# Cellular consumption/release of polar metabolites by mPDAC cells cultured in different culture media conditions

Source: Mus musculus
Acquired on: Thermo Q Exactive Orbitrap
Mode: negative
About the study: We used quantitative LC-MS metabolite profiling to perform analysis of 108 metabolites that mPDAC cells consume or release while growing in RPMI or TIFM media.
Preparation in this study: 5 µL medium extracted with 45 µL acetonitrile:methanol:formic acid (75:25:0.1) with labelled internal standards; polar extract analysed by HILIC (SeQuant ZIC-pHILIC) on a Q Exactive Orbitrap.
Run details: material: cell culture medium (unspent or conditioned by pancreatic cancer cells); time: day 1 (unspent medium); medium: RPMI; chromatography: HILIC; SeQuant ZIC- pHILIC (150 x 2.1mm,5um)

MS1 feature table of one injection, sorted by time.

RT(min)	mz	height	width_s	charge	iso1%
0.07	105.990	4.9e4	6	-	-
0.15	423.940	1.8e4	19	-	-
0.23	94.978	2.8e4	10	-	-
0.23	93.010	2.7e4	12	-	-
0.25	865.172	2.1e4	9	-	-
0.27	94.984	3.2e4	27	-	-
0.27	116.026	2.6e4	12	-	-
0.27	668.386	2.3e4	12	2	95
0.27	464.401	1.9e4	11	-	-
0.29	159.545	3.1e4	13	-	-
0.34	94.993	2.0e4	30	-	-
0.42	76.971	1.2e5	16	-	-
0.44	159.546	3.0e4	46	-	-
0.46	638.166	2.3e4	13	-	-
0.54	553.867	2.0e4	7	-	-
0.60	206.951	1.9e4	34	-	-
0.64	141.925	3.6e4	18	-	-
0.70	162.961	2.3e4	40	-	-
0.70	424.042	2.1e4	11	-	-
0.70	337.901	2.0e4	32	-	-
0.72	380.865	1.9e4	22	-	-
0.78	96.978	1.4e5	51	-	-
0.78	141.925	3.2e4	10	-	-
0.80	76.971	1.1e5	17	-	-
0.94	499.153	2.1e4	28	-	-
0.96	174.956	3.4e4	66	-	-
0.96	335.032	2.0e4	9	-	-
0.98	115.004	3.6e4	27	-	-
1.02	141.925	3.7e4	34	-	-
1.02	424.029	2.5e4	9	-	-
1.07	553.837	2.2e4	6	-	-
1.07	523.373	1.9e4	23	-	-
1.07	205.161	1.8e4	15	-	-
1.09	96.978	1.4e5	99	-	-
1.09	159.548	3.0e4	5	-	-
1.09	865.182	1.8e4	18	-	-
1.17	424.070	2.5e4	7	-	-
1.27	116.036	2.0e4	28	-	-
1.29	159.549	3.1e4	18	-	-
1.29	137.942	2.3e4	61	-	-
1.29	485.137	2.2e4	35	-	-
1.29	275.937	2.0e4	91	-	-
1.31	553.833	1.9e4	9	-	-
1.37	76.971	1.2e5	40	-	-
1.37	105.937	4.1e4	68	-	-
1.37	335.032	1.8e4	7	-	-
1.41	159.551	2.8e4	10	-	-
1.41	638.194	2.6e4	10	-	-
1.41	83.037	2.2e4	13	-	-
1.45	341.107	1.9e4	9	-	-
1.47	206.951	2.0e4	52	-	-
1.49	85.005	2.1e4	32	-	-
1.53	420.858	2.0e4	18	-	-
1.53	107.935	1.9e4	95	-	-
1.55	662.405	2.1e4	24	-	-
1.55	94.990	1.8e4	18	-	-
1.57	411.093	4.3e4	73	-	-
1.59	76.971	1.1e5	12	-	-
1.61	638.205	2.4e4	12	-	-
1.61	162.961	2.0e4	7	-	-
1.61	240.145	1.9e4	13	-	-
1.63	159.552	2.9e4	7	-	-
1.65	94.985	2.6e4	5	-	-
1.69	94.985	2.9e4	12	-	-
1.73	208.936	4.8e4	6	-	-
1.75	210.933	1.9e4	7	-	-
1.79	902.679	6.2e4	7	1	61
1.79	98.526	2.6e4	5	-	-
1.81	797.637	1.5e5	23	-	-
1.81	824.648	9.3e4	7	-	-
1.83	785.646	1.8e5	11	-	-
1.83	904.695	1.1e5	8	-	-
1.83	479.289	1.1e5	5	-	-
1.83	874.659	8.8e4	7	-	-
1.83	134.896	7.6e4	4	-	-
1.83	890.743	7.2e4	7	-	-
1.85	316.183	1.5e5	8	-	-
1.85	755.663	1.0e5	8	-	-
1.87	422.233	1.6e5	15	-	-
1.87	239.061	1.6e5	8	-	-
1.87	878.688	1.6e5	9	-	-
1.89	887.724	2.1e5	9	-	-
1.89	188.477	1.4e5	6	-	-
1.89	775.625	1.3e5	11	-	-
1.91	662.404	2.1e5	6	-	-
1.91	294.402	1.7e5	17	-	-
1.91	197.527	1.6e5	17	-	-
1.91	98.841	1.6e5	6	-	-
1.91	211.733	1.3e5	14	-	-
1.91	85.218	1.2e5	13	-	-
1.91	85.222	1.1e5	8	-	-
1.91	102.876	1.0e5	24	-	-
1.91	105.986	9.4e4	21	-	-
1.91	72.391	8.7e4	9	-	-
1.91	77.288	8.6e4	7	-	-
1.91	85.159	8.4e4	8	-	-
1.93	865.188	2.1e5	14	-	-
1.93	258.243	2.0e5	17	-	-
1.93	270.254	1.9e5	7	-	-
1.93	397.230	1.7e5	6	-	-
1.93	350.364	1.7e5	17	-	-
1.93	138.070	1.6e5	9	-	-
1.93	282.254	1.6e5	14	-	-
1.93	119.313	1.6e5	16	-	-
1.93	221.007	1.5e5	15	-	-
1.93	116.016	1.5e5	16	-	-
1.93	506.352	1.4e5	17	-	-
1.93	307.197	1.3e5	9	-	-
1.93	144.137	1.3e5	16	-	-
1.93	115.602	1.3e5	20	-	-
1.93	119.946	1.3e5	20	-	-
1.93	301.903	1.3e5	17	-	-
1.93	115.976	1.2e5	8	-	-
1.93	99.418	1.1e5	19	-	-
1.93	128.692	1.1e5	22	-	-
1.93	90.447	1.1e5	20	-	-
1.93	179.925	1.1e5	20	-	-
1.93	287.174	1.1e5	26	-	-
1.93	74.232	1.0e5	9	-	-
1.93	98.821	1.0e5	20	-	-
1.93	586.754	1.0e5	8	-	-
1.93	176.458	9.1e4	26	-	-
1.95	210.349	2.2e5	14	-	-
1.95	159.609	2.1e5	16	-	-
1.95	250.850	2.0e5	15	-	-
1.95	712.585	2.0e5	17	-	-
1.95	256.743	1.9e5	16	-	-
1.95	159.492	1.8e5	14	-	-
1.95	367.234	1.7e5	16	-	-
1.95	700.444	1.7e5	13	-	-
1.95	184.704	1.6e5	15	-	-
1.95	261.109	1.6e5	9	-	-
1.95	232.614	1.6e5	10	-	-
1.95	98.848	1.6e5	12	-	-
1.95	85.225	1.5e5	5	-	-
1.95	89.206	1.4e5	17	-	-
1.95	411.495	1.4e5	21	-	-
1.95	206.196	1.4e5	8	-	-
1.95	109.794	1.3e5	17	-	-
1.95	192.244	1.3e5	19	-	-
1.95	360.122	1.3e5	14	-	-
1.95	108.137	1.2e5	17	-	-
1.95	340.872	1.2e5	8	-	-
1.95	104.413	1.2e5	19	-	-
1.95	165.602	1.1e5	16	-	-
1.95	84.870	1.1e5	19	-	-
1.95	116.125	1.1e5	10	-	-
1.95	312.355	1.1e5	19	-	-
1.95	86.021	1.0e5	19	-	-
1.95	80.141	1.0e5	12	-	-
1.95	90.031	1.0e5	9	-	-
1.95	88.803	8.8e4	9	-	-
1.97	523.375	2.2e5	19	-	-
1.97	350.358	2.1e5	15	-	-
1.97	136.086	1.8e5	14	-	-
1.97	423.940	1.7e5	12	-	-
1.97	245.159	1.7e5	15	-	-
1.97	254.238	1.6e5	10	-	-
1.97	116.008	1.6e5	10	-	-
1.97	188.418	1.6e5	16	-	-
1.97	115.974	1.6e5	12	-	-
1.97	264.922	1.6e5	16	-	-
1.97	162.539	1.6e5	15	-	-
1.97	167.074	1.5e5	13	-	-
1.97	74.238	1.5e5	12	-	-
1.97	197.029	1.5e5	13	-	-
1.97	451.257	1.5e5	21	-	-
1.97	85.251	1.5e5	8	-	-
1.97	116.011	1.5e5	12	-	-
1.97	149.316	1.5e5	16	-	-
1.97	173.090	1.5e5	10	-	-
1.97	133.055	1.4e5	17	-	-
1.97	74.256	1.4e5	13	-	-
1.97	82.274	1.3e5	14	-	-
1.97	360.115	1.3e5	9	-	-
1.97	158.589	1.3e5	19	-	-
1.97	312.301	1.3e5	20	-	-
1.97	125.903	1.3e5	7	-	-
1.97	71.795	1.3e5	16	-	-
1.97	167.068	1.2e5	15	-	-
1.97	146.692	1.2e5	17	-	-
1.97	104.414	1.1e5	10	-	-
1.97	165.603	1.1e5	7	-	-
1.97	81.552	1.1e5	17	-	-
1.97	86.409	1.1e5	19	-	-
1.97	155.718	1.1e5	8	-	-
1.97	97.990	1.1e5	9	-	-
1.97	80.490	1.0e5	16	-	-
1.97	152.012	9.9e4	12	-	-
1.97	74.234	9.8e4	8	-	-
1.97	138.212	9.7e4	9	-	-
1.97	93.007	9.0e4	16	-	-
1.97	75.796	8.7e4	8	-	-
1.99	640.405	1.9e5	10	-	-
1.99	116.014	1.8e5	16	-	-
1.99	641.452	1.8e5	9	-	-
1.99	138.074	1.8e5	17	-	-
1.99	291.199	1.7e5	16	-	-
1.99	384.523	1.6e5	17	-	-
1.99	159.494	1.6e5	8	-	-
1.99	76.971	1.6e5	20	-	-
1.99	463.756	1.5e5	8	-	-
1.99	167.087	1.4e5	9	-	-
1.99	130.846	1.4e5	16	-	-
1.99	449.152	1.4e5	12	-	-
1.99	541.275	1.3e5	9	-	-
1.99	395.751	1.3e5	16	-	-
1.99	341.085	1.3e5	7	-	-
1.99	74.242	1.2e5	16	-	-
1.99	687.962	1.2e5	12	-	-
1.99	113.226	1.2e5	14	-	-
1.99	152.924	1.2e5	17	-	-
1.99	116.021	1.2e5	12	-	-
2.01	656.470	1.9e5	12	-	-
2.01	255.192	1.9e5	9	-	-
2.01	253.219	1.9e5	15	-	-
2.01	469.735	1.5e5	17	-	-
2.01	88.799	1.5e5	14	-	-
2.01	224.280	1.5e5	8	-	-
2.01	92.470	1.5e5	14	-	-
2.01	85.229	1.5e5	9	-	-
2.01	436.951	1.4e5	16	-	-
2.01	216.294	1.4e5	17	-	-
2.01	483.226	1.3e5	12	-	-
2.01	237.872	1.3e5	13	-	-
2.01	381.234	1.3e5	21	-	-
2.01	85.233	1.3e5	9	-	-
2.01	323.171	1.3e5	13	-	-
2.01	320.557	1.2e5	19	-	-
2.01	115.987	1.2e5	12	-	-
2.01	117.436	1.2e5	15	-	-
2.01	98.817	1.2e5	19	-	-
2.01	271.321	1.2e5	14	-	-
2.01	121.884	1.1e5	19	-	-
2.01	97.989	1.1e5	17	-	-
2.01	98.854	1.0e5	19	-	-
2.01	85.214	9.8e4	12	-	-
2.01	143.302	9.4e4	13	-	-
2.01	193.542	8.5e4	9	-	-
2.01	96.133	7.8e4	9	-	-
2.03	271.288	2.0e5	17	-	-
2.03	291.162	1.9e5	6	-	-
2.03	403.310	1.8e5	13	-	-
2.03	301.241	1.7e5	12	-	-
2.03	98.846	1.7e5	9	-	-
2.03	85.227	1.5e5	17	-	-
2.03	269.214	1.4e5	12	-	-
2.03	250.853	1.3e5	20	-	-
2.03	107.594	1.2e5	16	-	-
2.03	74.844	1.1e5	19	-	-
2.03	74.239	1.1e5	12	-	-
2.03	82.636	1.1e5	17	-	-
2.03	455.194	1.1e5	16	-	-
2.03	96.010	1.1e5	81	-	-
2.03	74.258	9.3e4	12	-	-
2.05	392.268	2.1e5	27	-	-
2.05	430.201	2.0e5	7	-	-
2.05	373.172	2.0e5	17	-	-
2.05	613.548	2.0e5	16	-	-
2.05	421.303	1.7e5	16	-	-
2.05	168.752	1.4e5	19	-	-
2.05	167.093	1.1e5	8	-	-
2.05	141.648	9.8e4	8	-	-
2.05	85.205	9.0e4	8	-	-
2.05	74.243	7.3e4	9	-	-
2.06	257.178	2.2e5	7	-	-
2.06	464.373	2.0e5	7	-	-
2.06	397.230	1.4e5	5	-	-
2.06	116.022	1.4e5	7	-	-
2.06	138.083	1.3e5	12	-	-
2.06	74.247	1.3e5	6	-	-
2.06	116.027	1.3e5	8	-	-
2.06	206.305	1.2e5	7	-	-
2.06	383.300	1.2e5	9	-	-
2.06	98.857	1.2e5	7	-	-
2.06	336.330	1.1e5	10	-	-
2.06	85.237	1.0e5	6	-	-
2.06	128.692	1.0e5	9	-	-
2.06	74.531	9.6e4	14	-	-
2.06	269.273	9.6e4	14	-	-
2.08	168.991	2.1e5	7	-	-
2.08	74.249	1.2e5	6	-	-
2.10	638.188	2.0e5	14	-	-
2.10	301.220	1.7e5	12	-	-
2.10	169.100	1.5e5	58	-	-
2.12	269.141	2.0e5	9	-	-
2.12	355.269	1.5e5	24	-	-
2.12	118.993	1.3e5	305	-	-
2.12	248.583	1.2e5	10	-	-
2.12	373.298	8.9e4	8	-	-
2.12	90.031	6.1e4	12	-	-
2.14	229.056	1.5e5	13	-	-
2.14	255.213	1.5e5	12	-	-
2.14	553.880	1.4e5	6	-	-
2.14	584.361	8.6e4	15	-	-
2.14	123.990	5.3e4	22	-	-
2.16	401.312	1.4e5	12	-	-
2.16	424.072	1.3e5	8	-	-
2.16	188.094	6.4e4	13	-	-
2.18	171.140	1.7e5	12	-	-
2.18	317.046	1.1e5	9	-	-
2.18	206.280	7.1e4	7	-	-
2.18	116.006	6.8e4	7	-	-
2.18	98.842	6.5e4	7	-	-
2.18	138.065	6.4e4	8	-	-
2.18	116.009	5.8e4	8	-	-
2.18	906.709	5.6e4	15	-	-
2.18	115.970	5.1e4	7	-	-
2.20	255.277	7.6e4	8	-	-
2.20	341.200	7.3e4	9	-	-
2.20	255.191	6.8e4	15	-	-
2.20	159.609	6.4e4	11	-	-
2.20	667.742	6.3e4	8	-	-
2.20	138.019	5.5e4	9	-	-
2.20	501.375	5.0e4	11	-	-
2.20	85.217	3.6e4	9	-	-
2.22	165.042	1.5e5	7	-	-
2.22	169.088	1.4e5	8	-	-
2.22	313.147	8.6e4	9	-	-
2.22	315.257	5.6e4	11	-	-
2.22	340.884	5.6e4	8	-	-
2.22	167.066	5.4e4	9	-	-
2.22	98.840	5.1e4	8	-	-
2.22	261.091	4.7e4	12	-	-
2.22	341.055	4.7e4	7	-	-
2.22	85.251	4.4e4	11	-	-
2.24	317.215	1.7e5	13	1	28
2.24	511.224	1.0e5	21	-	-
2.24	183.969	8.0e4	290	-	-
2.24	347.189	8.0e4	13	-	-
2.24	539.256	7.4e4	19	-	-
2.24	668.329	7.2e4	8	-	-
2.24	133.055	4.5e4	14	-	-
2.24	237.871	3.8e4	13	-	-
2.26	556.330	1.7e5	22	-	-
2.26	333.210	1.6e5	20	-	-
2.26	238.130	1.2e5	13	-	-
2.26	662.407	6.4e4	9	-	-
2.26	421.303	5.3e4	15	-	-
2.28	199.045	1.1e5	9	-	-
2.28	329.236	7.6e4	13	-	-
2.28	221.156	4.3e4	18	-	-
2.28	255.068	3.3e4	5	-	-
2.30	199.009	5.4e4	6	-	-
2.30	244.966	5.3e4	15	-	-
2.30	188.466	3.9e4	7	-	-
2.30	638.240	3.4e4	7	-	-
2.30	134.896	3.4e4	12	-	-
2.32	331.194	1.7e5	15	-	-
2.32	221.047	8.6e4	8	-	-
2.32	403.023	6.6e4	11	-	-
2.32	161.047	5.9e4	25	-	-
2.32	343.215	4.7e4	11	-	-
2.32	512.226	4.4e4	14	-	-
2.32	221.083	4.2e4	8	-	-
2.32	115.004	4.1e4	9	-	-
2.32	225.115	3.6e4	14	-	-
2.32	88.005	3.5e4	21	-	-
2.32	826.663	2.8e4	8	-	-
2.34	293.178	1.2e5	12	-	-
2.34	638.201	7.1e4	9	-	-
2.34	159.611	3.8e4	5	-	-
2.34	167.109	3.0e4	14	-	-
2.34	283.312	2.8e4	9	-	-
2.34	98.830	2.6e4	9	-	-
2.34	102.875	2.1e4	7	-	-
2.36	277.020	2.0e5	9	1	18
2.36	159.552	7.6e4	20	-	-
2.36	289.147	5.7e4	13	-	-
2.36	227.131	4.5e4	30	-	-
2.36	865.187	4.3e4	12	-	-
2.36	98.025	3.4e4	29	-	-
2.36	749.601	3.4e4	7	-	-
2.36	159.494	3.3e4	13	-	-
2.36	206.164	3.0e4	8	-	-
2.36	116.001	2.8e4	8	-	-
2.36	85.220	2.8e4	8	-	-
2.36	133.055	2.4e4	9	-	-
2.38	351.036	1.7e5	11	1	25
2.38	448.310	8.9e4	14	1	47
2.38	401.312	4.4e4	13	-	-
2.38	122.026	3.3e4	12	-	-
2.38	315.147	2.5e4	9	-	-
2.42	194.990	1.0e5	11	-	-
2.42	159.086	7.3e4	11	-	-
2.42	275.167	7.2e4	11	-	-
2.42	238.110	4.3e4	19	-	-
2.42	159.610	3.0e4	14	-	-
2.42	586.766	2.1e4	13	-	-
2.42	292.194	2.1e4	8	-	-
2.44	142.918	3.2e4	24	-	-
2.44	177.057	3.0e4	11	-	-
2.44	475.271	2.6e4	13	-	-
2.46	195.031	9.7e4	8	-	-
2.46	335.225	3.8e4	12	-	-
2.46	215.112	3.6e4	6	-	-
2.46	115.004	3.2e4	11	-	-
2.46	565.255	3.0e4	8	-	-
2.46	231.125	3.0e4	8	-	-
2.48	129.093	1.2e5	6	-	-
